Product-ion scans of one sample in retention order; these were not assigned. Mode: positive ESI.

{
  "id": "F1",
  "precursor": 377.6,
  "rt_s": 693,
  "mz_values": [69.1, 81.2, 83.2, 95.2, 97.2, 109.2, 133.2, 147.3, 243.4, 285.4, 317.5, 345.5, 345.5, 377.6, 377.6, 377.6, 377.7, 377.7],
  "intensity_values": [34, 39, 23, 45, 25, 37, 27, 21, 21, 30, 29, 34, 25, 57, 100, 34, 14, 98]
}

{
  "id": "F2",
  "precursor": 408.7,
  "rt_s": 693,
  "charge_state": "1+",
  "mz_values": [81.2, 95.1, 244.4, 273.4, 273.5, 291.4, 299.5, 305.5, 317.5, 331.5, 341.5, 342.5, 359.5, 377.6, 391.6, 408.6],
  "intensity_values": [18, 16, 18, 15, 21, 16, 18, 18, 26, 14, 100, 19, 27, 14, 18, 13]
}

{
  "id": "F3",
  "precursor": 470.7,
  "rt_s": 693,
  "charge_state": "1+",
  "mz_values": [71.2, 85.2, 89.1, 109.2, 133.2, 167.3, 177.3, 327.5, 329.5, 343.5, 361.6, 371.6, 375.6, 389.6, 403.6, 421.6, 429.7, 435.7, 453.7, 453.8, 470.7, 470.8],
  "intensity_values": [31, 27, 100, 23, 62, 22, 26, 24, 27, 28, 32, 27, 22, 47, 32, 73, 20, 21, 20, 73, 18, 25]
}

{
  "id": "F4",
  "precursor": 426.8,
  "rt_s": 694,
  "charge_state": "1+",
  "mz_values": [71.2, 85.2, 89.1, 109.2, 133.2, 177.3, 215.4, 283.5, 299.5, 317.5, 335.5, 345.5, 349.5, 359.5, 377.6, 409.6, 409.7, 410.7, 426.8, 426.8],
  "intensity_values": [34, 23, 100, 12, 64, 17, 16, 25, 11, 15, 10, 12, 13, 15, 24, 13, 92, 15, 10, 19]
}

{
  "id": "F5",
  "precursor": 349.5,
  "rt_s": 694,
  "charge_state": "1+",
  "mz_values": [147.3, 161.3, 171.3, 173.3, 176.3, 189.3, 207.3, 217.3, 221.4, 235.4, 288.5, 289.4, 289.5, 303.4, 320.5, 321.5],
  "intensity_values": [35, 36, 71, 57, 33, 72, 45, 89, 52, 41, 100, 76, 51, 67, 88, 35]
}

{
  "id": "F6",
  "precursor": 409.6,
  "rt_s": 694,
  "mz_values": [95.2, 141.2, 159.3, 173.3, 244.4, 257.4, 291.4, 299.5, 317.5, 319.5, 342.5, 343.5, 359.5, 361.6, 377.6, 409.6, 409.7],
  "intensity_values": [57, 45, 58, 77, 39, 33, 30, 34, 36, 51, 43, 90, 30, 52, 51, 100, 78]
}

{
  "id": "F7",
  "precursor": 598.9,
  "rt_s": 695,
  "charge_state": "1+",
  "mz_values": [89.1, 95.2, 109.2, 109.2, 119.2, 121.2, 125.2, 133.2, 145.2, 151.3, 163.3, 167.2, 179.3, 181.3, 243.4, 371.6, 415.7, 487.7, 533.8, 551.8, 552.8, 569.8],
  "intensity_values": [97, 48, 54, 62, 39, 53, 43, 83, 100, 41, 38, 45, 40, 48, 43, 53, 39, 31, 37, 60, 32, 40]
}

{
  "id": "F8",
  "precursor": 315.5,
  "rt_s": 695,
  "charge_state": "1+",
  "mz_values": [67.1, 81.2, 95.2, 107.2, 109.2, 119.2, 121.2, 187.3, 189.4, 205.4, 233.4, 237.4, 239.4, 251.4, 267.5, 315.5],
  "intensity_values": [27, 33, 46, 16, 23, 12, 31, 62, 17, 41, 12, 47, 35, 21, 100, 15]
}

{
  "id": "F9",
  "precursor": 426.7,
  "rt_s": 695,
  "mz_values": [89.1, 109.2, 133.2, 173.5, 283.5, 285.4, 299.5, 317.5, 331.5, 345.5, 349.5, 359.5, 377.6, 377.6, 391.6, 409.6, 409.7, 426.7, 426.8],
  "intensity_values": [98, 35, 62, 38, 34, 29, 37, 47, 38, 48, 49, 46, 100, 30, 43, 56, 90, 18, 67]
}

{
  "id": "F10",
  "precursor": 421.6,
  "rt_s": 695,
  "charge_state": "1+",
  "mz_values": [95.2, 109.2, 133.2, 145.2, 259.4, 283.5, 287.4, 313.5, 329.5, 355.5, 361.6, 371.6, 373.6, 389.6, 405.6, 421.6, 421.7, 421.8],
  "intensity_values": [27, 32, 30, 25, 30, 23, 25, 24, 24, 26, 25, 24, 47, 32, 27, 100, 90, 22]
}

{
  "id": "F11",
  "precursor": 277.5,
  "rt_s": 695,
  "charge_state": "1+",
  "mz_values": [57.1, 69.1, 71.2, 85.2, 89.1, 93.2, 95.2, 107.2, 130.2, 133.2, 151.2, 199.3, 245.4, 277.4, 277.5, 277.5],
  "intensity_values": [28, 7, 48, 22, 100, 5, 4, 6, 8, 18, 37, 7, 13, 11, 6, 11]
}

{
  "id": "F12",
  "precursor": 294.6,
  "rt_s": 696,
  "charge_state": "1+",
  "mz_values": [57.1, 69.1, 71.2, 85.2, 89.1, 95.2, 107.2, 109.2, 133.2, 149.3, 151.2, 235.4, 262.4, 263.4, 277.5, 277.5],
  "intensity_values": [29, 15, 47, 25, 100, 15, 12, 19, 33, 23, 92, 26, 15, 19, 17, 40]
}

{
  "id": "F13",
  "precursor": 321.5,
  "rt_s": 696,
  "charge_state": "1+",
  "mz_values": [71.2, 81.2, 85.2, 89.1, 93.2, 113.2, 119.2, 133.2, 133.2, 195.3, 243.4, 261.4, 271.4, 289.5, 303.5, 321.5],
  "intensity_values": [20, 11, 16, 69, 10, 22, 13, 26, 12, 25, 11, 21, 20, 100, 10, 93]
}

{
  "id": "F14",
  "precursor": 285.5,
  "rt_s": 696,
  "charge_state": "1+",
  "mz_values": [81.2, 95.2, 109.2, 119.2, 123.2, 133.2, 147.3, 151.3, 189.4, 199.3, 207.4, 217.4, 235.4, 253.4, 267.5, 271.5],
  "intensity_values": [4, 6, 5, 5, 5, 11, 4, 5, 21, 6, 16, 10, 100, 17, 6, 9]
}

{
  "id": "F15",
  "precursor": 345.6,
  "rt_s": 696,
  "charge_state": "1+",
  "mz_values": [81.2, 85.2, 93.2, 95.2, 107.2, 109.2, 113.2, 121.2, 139.2, 147.3, 165.3, 251.4, 277.5, 295.5, 309.5, 345.5, 345.7],
  "intensity_values": [61, 66, 44, 83, 34, 34, 66, 62, 43, 33, 32, 36, 100, 54, 70, 62, 50]
}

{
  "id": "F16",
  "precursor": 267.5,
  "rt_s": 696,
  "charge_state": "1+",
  "mz_values": [67.1, 81.2, 91.1, 93.2, 95.2, 107.2, 109.2, 119.2, 123.2, 133.2, 189.4, 207.4, 217.4, 235.4, 249.4, 267.5],
  "intensity_values": [12, 17, 10, 11, 20, 9, 15, 13, 9, 20, 32, 20, 13, 100, 11, 40]
}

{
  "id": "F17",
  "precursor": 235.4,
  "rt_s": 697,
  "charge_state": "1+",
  "mz_values": [81.2, 91.1, 93.2, 95.2, 105.1, 105.2, 109.2, 119.2, 123.2, 133.2, 137.2, 147.3, 151.3, 189.4, 207.4, 217.4, 235.4],
  "intensity_values": [18, 24, 16, 18, 3, 16, 15, 33, 16, 53, 18, 19, 17, 61, 20, 23, 100]
}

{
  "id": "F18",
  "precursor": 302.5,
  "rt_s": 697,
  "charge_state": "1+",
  "mz_values": [95.2, 119.2, 123.2, 133.2, 151.3, 189.4, 199.3, 207.4, 217.4, 235.4, 236.4, 253.4, 267.5, 271.5, 285.5, 302.6],
  "intensity_values": [5, 5, 5, 10, 5, 19, 6, 16, 12, 98, 7, 31, 16, 21, 11, 100]
}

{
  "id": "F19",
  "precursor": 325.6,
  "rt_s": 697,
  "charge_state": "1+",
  "mz_values": [67.1, 71.2, 81.1, 81.2, 83.2, 97.2, 107.2, 109.2, 125.2, 163.3, 209.3, 237.3, 269.4, 275.5, 293.5, 307.5, 325.6],
  "intensity_values": [16, 19, 9, 16, 24, 16, 17, 19, 20, 36, 69, 57, 17, 39, 100, 20, 26]
}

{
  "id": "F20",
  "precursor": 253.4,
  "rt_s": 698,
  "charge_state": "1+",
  "mz_values": [57.1, 67.1, 81.2, 95.2, 109.2, 119.2, 123.2, 133.2, 173.5, 179.3, 189.4, 193.3, 207.4, 221.4, 235.4, 253.4],
  "intensity_values": [11, 11, 22, 20, 14, 16, 11, 17, 15, 49, 20, 13, 13, 11, 100, 20]
}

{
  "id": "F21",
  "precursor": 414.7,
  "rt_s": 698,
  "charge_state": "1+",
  "mz_values": [95.2, 109.2, 173.5, 255.4, 305.5, 315.5, 323.5, 333.5, 337.5, 347.5, 347.6, 365.6, 365.6, 383.6, 414.6, 414.6, 414.7, 414.7, 414.8],
  "intensity_values": [51, 42, 72, 45, 71, 59, 42, 88, 50, 55, 48, 100, 43, 45, 43, 73, 30, 45, 47]
}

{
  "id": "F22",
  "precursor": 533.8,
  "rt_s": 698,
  "mz_values": [95.2, 107.2, 109.2, 109.2, 121.2, 127.2, 133.2, 137.2, 191.3, 195.3, 439.7, 453.6, 467.7, 471.7, 485.7, 485.7, 499.8, 517.8, 517.8, 533.8, 533.8, 533.8],
  "intensity_values": [12, 15, 13, 12, 13, 12, 12, 15, 13, 14, 14, 15, 25, 13, 25, 28, 20, 23, 35, 82, 100, 40]
}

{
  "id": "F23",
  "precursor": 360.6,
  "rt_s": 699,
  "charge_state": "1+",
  "mz_values": [81.2, 95.2, 109.2, 125.2, 163.3, 203.3, 247.5, 251.4, 265.5, 275.5, 279.5, 293.5, 294.5, 307.5, 325.6, 326.6, 360.7],
  "intensity_values": [11, 15, 12, 17, 16, 11, 11, 11, 12, 26, 13, 89, 16, 25, 100, 22, 6]
}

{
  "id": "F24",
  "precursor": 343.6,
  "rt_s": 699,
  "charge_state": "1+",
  "mz_values": [67.1, 81.2, 83.2, 95.2, 97.2, 109.2, 119.2, 121.2, 125.2, 163.3, 247.5, 275.5, 293.5, 307.5, 325.6, 343.5],
  "intensity_values": [23, 38, 22, 35, 21, 25, 20, 22, 29, 28, 20, 40, 100, 22, 54, 31]
}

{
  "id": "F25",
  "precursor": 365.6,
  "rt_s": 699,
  "mz_values": [81.2, 95.2, 109.2, 119.2, 121.2, 145.2, 165.3, 199.4, 273.4, 315.5, 333.5, 333.5, 347.6, 365.5, 365.6, 365.6, 365.7],
  "intensity_values": [2, 3, 3, 2, 3, 2, 3, 3, 3, 2, 2, 3, 2, 2, 5, 100, 12]
}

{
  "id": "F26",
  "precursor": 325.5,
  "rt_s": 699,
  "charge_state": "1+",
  "mz_values": [95.2, 109.2, 111.2, 115.2, 153.2, 163.3, 181.2, 191.3, 209.3, 210.3, 237.3, 238.4, 269.4, 275.5, 293.5, 293.5, 325.5, 325.6],
  "intensity_values": [6, 7, 6, 3, 8, 7, 4, 6, 100, 8, 85, 8, 25, 9, 11, 22, 7, 6]
}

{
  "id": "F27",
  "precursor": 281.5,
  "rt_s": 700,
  "mz_values": [81.2, 95.2, 107.2, 109.2, 119.2, 121.2, 133.2, 137.2, 147.3, 193.3, 203.4, 231.4, 249.4, 249.4, 267.4, 281.5],
  "intensity_values": [23, 21, 24, 17, 17, 18, 16, 100, 21, 38, 19, 18, 59, 58, 25, 22]
}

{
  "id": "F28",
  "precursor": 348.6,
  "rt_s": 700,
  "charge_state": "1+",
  "mz_values": [69.1, 83.2, 97.2, 97.2, 111.2, 125.2, 125.2, 129.2, 143.2, 157.2, 157.3, 175.3, 189.3, 203.3, 207.3, 317.5],
  "intensity_values": [56, 28, 14, 29, 82, 38, 48, 73, 99, 41, 20, 100, 65, 66, 13, 29]
}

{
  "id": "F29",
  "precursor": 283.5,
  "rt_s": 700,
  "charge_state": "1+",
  "mz_values": [57.1, 71.2, 93.2, 95.2, 107.2, 109.2, 121.2, 123.2, 163.3, 165.3, 181.3, 205.4, 233.4, 251.4, 269.4, 283.5],
  "intensity_values": [53, 53, 42, 79, 54, 100, 57, 40, 43, 45, 40, 62, 46, 64, 41, 52]
}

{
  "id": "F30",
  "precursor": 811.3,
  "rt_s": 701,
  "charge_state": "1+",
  "mz_values": [95.2, 109.2, 173.5, 173.5, 219.4, 237.5, 239.5, 240.5, 275.5, 311.6, 312.6, 313.6, 314.6, 465.7, 477.9, 537.8, 538.8, 539.8, 540.8, 550.0, 551.0, 808.3],
  "intensity_values": [8, 4, 8, 20, 5, 9, 10, 4, 4, 80, 19, 100, 26, 7, 4, 8, 7, 17, 6, 65, 51, 4]
}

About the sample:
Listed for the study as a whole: Synechococcus, environmental samples
Acquired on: Orbitrap ID-X
Study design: Interlaboratory comparison of LC-MS analysis of marine dissolved organic matter and algal extracts. Samples include algal extracts (A), a mixture (M), and dilutions/mixtures thereof, with blanks and QC mixes measured in triplicate in positive mode.
Method: Orbitrap ID-X, positive mode, MS2
Extract: PPL solid-phase extraction
Data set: DOM Interlab-LCMS 2021 - lab13
